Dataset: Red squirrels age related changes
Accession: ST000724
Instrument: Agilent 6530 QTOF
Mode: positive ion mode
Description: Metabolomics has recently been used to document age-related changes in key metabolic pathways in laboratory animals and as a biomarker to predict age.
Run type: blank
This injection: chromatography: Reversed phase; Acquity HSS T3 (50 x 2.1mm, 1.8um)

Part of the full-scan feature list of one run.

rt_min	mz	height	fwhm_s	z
0.47	141.004	3.3e3	4	-
0.49	143.998	7.0e3	4	-
0.49	188.917	4.9e3	3	-
0.49	81.522	3.6e3	4	-
0.49	318.876	3.0e3	3	-
0.50	129.980	2.3e4	4	-
0.50	344.876	2.2e4	4	1
0.50	458.857	1.9e4	3	1
0.50	474.836	6.3e3	3	-
0.50	105.474	5.8e3	4	-
0.50	218.913	5.8e3	4	-
0.50	588.818	3.5e3	3	1
0.50	302.900	3.2e3	3	-
0.51	117.998	1.4e4	4	-
0.51	130.966	1.2e4	4	-
0.51	97.485	1.1e4	4	-
0.51	414.885	7.4e3	4	1
0.51	171.993	4.3e3	4	-
0.51	230.966	3.9e3	3	-
0.51	369.925	3.8e3	4	-
0.51	558.853	3.7e3	3	-
0.51	116.986	3.3e3	4	-
0.51	118.499	3.2e3	3	-
0.51	202.934	3.1e3	3	-
0.52	442.879	1.4e4	4	1
0.52	128.017	1.4e4	4	-
0.52	114.988	1.3e4	4	-
0.52	66.019	1.2e4	4	-
0.52	68.983	1.1e4	4	-
0.52	142.035	8.8e3	4	-
0.52	266.017	8.8e3	3	-
0.52	183.964	8.4e3	3	-
0.52	400.905	8.1e3	3	-
0.52	88.953	7.4e3	4	-
0.52	572.838	6.3e3	3	1
0.52	399.908	6.1e3	3	-
0.52	156.015	5.1e3	3	-
0.52	314.921	5.1e3	4	-
0.52	160.993	4.5e3	4	-
0.52	270.947	4.1e3	3	-
0.52	528.864	3.7e3	3	-
0.52	557.859	3.5e3	3	-
0.52	312.921	1.9e4	3	-
0.52	398.906	1.3e4	3	-
0.52	184.961	1.0e4	3	1
0.52	267.014	9.3e3	3	-
0.52	284.927	6.9e3	3	1
0.52	556.859	4.9e3	3	-
0.52	384.927	4.9e3	3	-
0.52	353.946	4.8e3	3	-
0.52	426.906	4.3e3	4	-
0.52	383.930	3.5e3	3	-
0.52	428.901	3.1e3	3	-
0.52	423.955	3.1e3	2	-
0.52	269.950	3.1e3	4	-
0.52	530.854	3.0e3	5	-
0.53	133.097	2.2e4	3	-
0.53	116.071	9.5e3	3	-
0.53	130.086	7.5e3	3	-
0.53	115.087	5.8e3	4	-
0.54	203.223	2.0e4	3	1
0.54	152.947	1.6e4	2	-
0.54	64.016	1.5e4	3	-
0.54	266.928	1.3e4	2	-
0.54	146.165	1.2e4	4	-
0.54	250.950	8.7e3	2	-
0.54	418.879	3.5e3	2	-
0.55	204.957	1.6e4	2	-
0.55	220.935	1.2e4	2	-
0.55	538.878	5.3e3	2	-
0.55	606.865	4.4e3	3	-
0.55	206.954	3.2e3	2	-
0.56	408.920	1.8e4	2	-
0.56	424.896	1.6e4	2	-
0.56	378.902	1.4e4	2	-
0.56	174.938	1.1e4	3	-
0.56	106.951	1.1e4	3	-
0.56	356.909	1.0e4	2	-
0.56	294.939	9.1e3	2	-
0.56	628.860	7.9e3	2	-
0.56	718.838	5.2e3	2	-
0.56	832.821	5.1e3	2	-
0.57	258.900	1.3e4	2	-
0.57	122.925	1.1e4	3	-
0.57	177.061	7.9e3	3	-
0.57	155.079	6.5e3	3	-
0.57	504.855	5.2e3	3	-
0.57	169.095	4.9e3	3	-
0.57	327.052	4.3e3	2	-
0.57	191.077	1.4e4	2	-
0.57	218.920	1.2e4	2	-
0.57	381.026	1.2e4	2	1
0.57	359.044	8.1e3	2	-
0.57	460.968	5.4e3	2	-
0.57	396.999	4.5e3	2	-
0.57	375.018	4.0e3	2	-
0.61	348.079	6.6e3	2	-
0.64	198.840	6.7e3	2	-
0.64	262.988	4.4e3	2	-
0.64	378.908	3.3e3	2	-
0.65	145.026	4.1e3	3	-
0.65	151.026	3.2e3	2	-
0.66	416.984	8.3e3	2	1
0.66	432.959	5.1e3	3	-
0.67	359.025	2.2e4	3	-
0.67	374.999	1.2e4	3	-
0.67	711.064	6.5e3	4	1
0.67	717.072	4.9e3	4	-
0.67	739.054	4.2e3	5	-
0.67	755.031	4.1e3	5	1
0.68	673.106	1.1e4	2	1
0.68	689.085	7.8e3	5	1
0.68	733.047	5.2e3	5	-
0.68	527.065	4.1e3	4	1
0.69	705.058	3.2e3	4	-
0.70	148.087	8.3e3	5	-
0.70	214.011	7.5e3	2	-
0.70	120.078	4.3e3	6	-
0.70	137.040	3.8e3	5	-
0.70	369.003	3.6e3	2	-
0.71	987.186	4.2e3	6	-
0.71	354.035	3.8e3	4	-
0.71	355.027	3.2e3	8	-
0.72	567.039	4.2e3	4	-
0.72	259.108	3.0e3	3	-
0.72	651.131	1.9e4	7	1
0.72	667.106	1.4e4	4	1
0.72	567.046	6.2e3	4	-
0.72	276.144	3.3e3	3	-
0.73	230.989	1.7e4	2	1
0.73	236.996	1.5e4	4	-
0.73	965.207	9.5e3	6	1
0.73	551.071	8.8e3	3	1
0.73	529.088	7.8e3	3	-
0.73	981.181	7.5e3	5	1
0.73	252.971	6.6e3	3	-
0.73	129.017	4.2e3	3	-
0.73	429.024	3.8e3	2	-
0.74	943.226	2.3e4	5	1
0.74	523.071	3.4e3	3	1
0.75	959.196	1.3e4	5	1
0.75	975.166	4.3e3	6	1
0.76	661.095	4.3e3	8	1
0.77	937.208	5.0e3	5	1
0.77	125.986	4.2e3	6	-
0.77	607.158	3.7e3	6	1
0.77	160.060	1.5e4	11	-
0.77	623.136	1.3e4	6	1
0.77	915.224	5.2e3	4	1
0.78	189.087	1.8e4	10	-
0.78	247.092	7.2e3	8	1
0.78	166.027	6.1e3	4	2
0.82	930.186	3.9e3	7	1
0.83	160.132	1.8e4	4	-
0.83	930.193	4.1e3	7	1
0.84	235.092	1.6e4	21	1
0.85	91.038	6.1e3	4	-
0.85	113.023	4.5e3	7	-
0.85	638.100	4.3e3	6	1
0.85	247.818	3.3e3	4	-
0.86	135.004	1.4e4	11	-
0.86	168.006	4.0e3	4	-
0.87	259.095	1.9e4	3	1
0.87	281.075	5.7e3	3	-
0.87	174.014	5.1e3	4	-
0.87	205.031	3.9e3	6	-
0.89	192.032	1.0e4	7	1
0.89	140.067	8.6e3	6	-
0.90	55.055	1.3e4	6	-
0.90	254.125	4.3e3	6	-
0.92	186.112	1.4e4	5	1
0.92	156.076	4.0e3	15	-
0.93	189.119	6.8e3	2	-
0.93	203.139	6.5e3	3	-
0.93	269.121	4.6e3	4	-
0.94	148.095	1.3e4	6	-
0.94	828.469	6.6e3	3	1
0.94	267.059	5.8e3	5	1
0.94	208.123	4.1e3	3	-
0.94	245.078	4.0e3	6	-
0.95	348.071	2.1e4	4	-
0.95	207.873	6.9e3	3	-
0.96	158.117	1.1e4	4	-
0.96	288.202	9.8e3	5	1
0.96	175.113	4.2e3	8	-
0.97	174.998	1.0e4	8	-
0.97	205.032	7.1e3	6	-
0.97	84.079	5.0e3	7	-
0.97	177.087	4.9e3	26	-
0.97	147.076	6.8e3	15	-
0.97	303.033	3.3e3	9	-
0.97	147.110	3.2e3	9	-
0.98	346.010	6.4e3	15	1
0.98	110.012	5.9e3	9	-
0.98	91.040	3.6e3	5	-
0.99	349.055	9.0e3	4	1
0.99	286.098	6.6e3	5	-
0.99	172.041	6.4e3	7	-
0.99	219.019	4.9e3	16	-
0.99	102.054	4.0e3	7	-
0.99	56.050	3.8e3	6	-
1.00	113.028	3.1e3	7	-
1.01	166.059	6.2e3	4	-
1.01	381.028	3.8e3	5	-
1.02	543.039	3.6e3	4	1
1.02	191.017	2.1e4	4	-
1.02	318.120	1.4e4	12	-
1.02	189.089	7.9e3	7	-
1.02	154.047	3.4e3	9	-
1.03	148.044	2.2e4	9	-
1.03	147.073	5.9e3	8	-
1.03	282.120	4.5e3	4	-
1.03	361.062	3.8e3	5	-
1.04	230.990	1.4e4	5	1
1.04	405.026	5.8e3	4	-
1.04	193.096	5.6e3	3	-
1.05	116.104	4.7e3	6	-
1.06	249.055	1.1e4	5	1
1.06	236.999	6.8e3	5	-
1.06	139.003	5.2e3	5	-
1.07	135.003	5.0e3	9	-
1.07	319.123	3.1e3	11	-
1.07	147.033	4.2e3	5	-
1.08	175.110	4.6e3	5	-
1.11	295.074	1.4e4	3	-
1.12	101.023	4.8e3	5	-
1.12	141.016	3.8e3	4	-
1.16	171.029	3.3e3	7	-
1.18	166.068	9.3e3	10	-
1.22	122.028	6.2e3	33	-
1.22	281.077	3.0e3	4	-
1.22	84.045	1.6e4	5	1
1.22	91.019	4.1e3	6	-
1.23	259.093	9.4e3	5	-
1.23	233.148	4.3e3	8	-
1.24	220.036	4.4e3	3	-
1.24	145.028	4.0e3	17	1
1.25	269.161	9.7e3	8	1
1.26	132.069	8.7e3	5	-
1.27	90.055	7.5e3	4	-
1.27	294.172	4.5e3	5	1
1.27	114.060	3.7e3	3	-
1.28	148.096	1.4e4	16	1
1.29	153.040	1.7e4	9	-
1.29	235.100	3.5e3	4	1
1.29	215.138	3.1e3	11	-
1.32	219.138	5.6e3	6	-
1.32	147.044	5.5e3	7	-
1.32	140.068	3.5e3	7	-
1.34	220.037	1.2e4	6	-
1.34	123.044	7.3e3	6	-
1.34	147.071	3.7e3	7	-
1.35	230.157	4.4e3	32	-
1.35	119.049	3.4e3	7	-
1.36	127.036	6.3e3	6	-
1.37	221.094	2.1e4	5	-
1.37	200.127	3.5e3	12	-
1.38	113.035	8.6e3	5	-
1.38	267.059	7.0e3	5	-
1.38	369.224	4.7e3	32	-
1.39	245.076	4.3e3	6	-
1.44	284.501	1.7e4	5	3
1.44	426.247	6.8e3	6	2
1.47	69.070	7.0e3	12	-
1.47	249.055	6.2e3	6	-
1.49	241.155	6.5e3	17	-
1.54	176.066	6.0e3	12	-
1.54	477.105	3.1e3	12	1
1.55	231.084	1.4e4	13	1
1.57	205.064	1.1e4	6	1
1.57	247.057	3.3e3	14	-
1.58	161.598	3.1e3	12	-
1.61	155.086	3.5e3	11	-
1.62	432.237	4.0e3	10	-
1.64	164.074	3.5e3	6	-
1.65	249.054	7.5e3	5	1
1.65	276.144	4.9e3	5	-
1.67	146.081	4.4e3	6	-
1.67	199.084	4.0e3	5	-
1.69	129.065	4.9e3	5	-
1.69	261.144	3.5e3	10	-
1.72	342.841	5.2e3	4	3
1.72	174.124	4.9e3	5	-
1.72	105.529	4.2e3	7	-
1.72	176.044	3.3e3	5	-
1.73	150.051	3.5e3	4	-
1.73	130.070	6.0e3	7	-
1.75	152.070	7.0e3	15	-
1.75	179.049	5.5e3	97	-
1.75	350.085	4.1e3	15	1
1.78	173.078	4.4e3	11	-
1.79	115.040	3.9e3	10	-
1.80	122.029	6.1e3	15	-
1.81	154.052	1.8e4	7	1
1.81	160.076	7.2e3	12	-
1.82	169.050	7.7e3	6	-
1.82	149.019	3.3e3	7	-
1.83	221.092	4.8e3	8	-
1.83	189.007	4.1e3	7	-
1.84	175.048	1.3e4	12	1
1.86	168.063	3.7e3	15	-
1.86	294.151	3.1e3	10	-
1.88	137.046	1.4e4	7	1
1.88	291.070	6.4e3	6	1
1.88	307.044	8.5e3	5	1
1.88	269.091	5.5e3	6	-
1.88	303.146	3.6e3	6	-
1.90	73.011	3.6e3	8	-
1.91	58.066	1.9e4	8	1
1.91	145.032	1.3e4	14	1
1.91	206.032	3.5e3	3	1
1.92	116.055	5.6e3	7	-
1.93	184.050	1.1e4	3	1
1.98	261.145	5.6e3	4	-
1.98	249.054	4.6e3	6	-
2.00	298.896	9.1e3	5	2
2.00	189.121	6.8e3	8	1
2.00	299.146	6.4e3	4	-
2.00	398.191	5.4e3	4	3
2.02	262.164	6.9e3	7	1
2.04	294.104	4.4e3	7	-
2.05	212.092	3.4e3	6	-
2.07	465.246	1.0e4	6	1
2.07	224.614	4.9e3	7	-
2.07	216.100	3.2e3	3	2
2.07	279.101	3.1e3	9	-
2.10	203.139	1.2e4	5	-
2.13	139.038	3.6e3	6	-
2.14	169.047	7.5e3	5	-
2.15	458.273	9.9e3	5	1
2.20	176.074	1.3e4	8	-
2.22	247.129	2.0e4	11	-
2.23	167.056	1.0e4	7	-
2.26	183.052	3.6e3	14	-
2.27	343.168	1.0e4	5	3
2.29	152.071	1.7e4	5	-
2.29	350.085	1.1e4	5	1
2.29	328.103	4.0e3	5	-
2.29	345.130	3.7e3	5	-
2.33	151.095	4.8e3	12	-
2.33	367.151	8.3e3	10	1
2.36	141.959	1.4e4	47	-
2.38	182.985	4.2e3	38	-
2.41	125.986	1.5e4	37	-
2.42	172.976	4.6e3	36	-
2.43	279.101	4.2e3	4	-
2.44	84.960	6.3e3	34	-
2.45	158.003	4.2e3	39	-
2.56	342.123	4.7e3	7	1
2.57	131.016	2.2e4	8	1
2.57	103.023	7.0e3	8	1
2.57	204.006	5.5e3	8	-
2.57	148.042	3.3e3	8	-
2.58	534.165	4.4e3	6	1
2.58	331.131	4.0e3	7	-
2.60	239.046	5.6e3	7	-
2.62	240.066	9.1e3	7	-
2.70	223.086	6.1e3	6	-
2.71	350.672	7.0e3	4	2
2.71	199.143	4.8e3	4	-
2.72	376.856	4.5e3	7	-
2.72	97.969	3.1e3	59	-
2.72	700.338	3.0e3	4	1
2.73	100.076	1.5e4	4	-
2.73	151.059	4.1e3	5	-
2.73	451.826	3.7e3	4	-
2.73	376.690	3.4e3	6	3
2.74	182.985	4.2e3	58	-
2.74	452.025	3.7e3	7	-
2.79	466.228	3.6e3	10	-
2.83	290.168	1.0e4	5	-
2.83	290.506	3.8e3	6	-
2.83	192.028	3.3e3	7	-
2.86	168.064	5.4e3	7	-
2.88	316.096	3.1e3	5	-
2.88	157.083	5.9e3	7	-
2.89	311.124	8.9e3	5	1
2.90	169.096	7.4e3	8	1
2.91	266.635	3.2e3	6	2
2.92	199.107	7.3e3	8	1
2.93	125.071	5.1e3	7	-
2.94	300.672	1.0e4	4	2
2.99	189.123	3.6e3	10	-
3.01	219.080	3.6e3	5	-
3.02	220.100	4.3e3	8	-
3.03	314.524	3.2e3	5	3
3.04	227.138	4.0e3	7	1
3.08	423.720	6.6e3	4	2
3.09	282.121	7.7e3	5	1
3.11	172.072	3.4e3	5	1
3.16	116.029	3.1e3	23	-
3.19	426.407	8.4e3	5	-
3.19	171.063	7.6e3	6	-
3.19	426.207	7.3e3	4	-
3.20	355.507	5.3e3	4	3
3.21	426.607	6.3e3	5	-
3.21	284.822	4.1e3	4	3
3.21	355.342	4.0e3	7	3
3.23	141.959	1.7e4	58	-
3.26	146.118	6.7e3	6	-
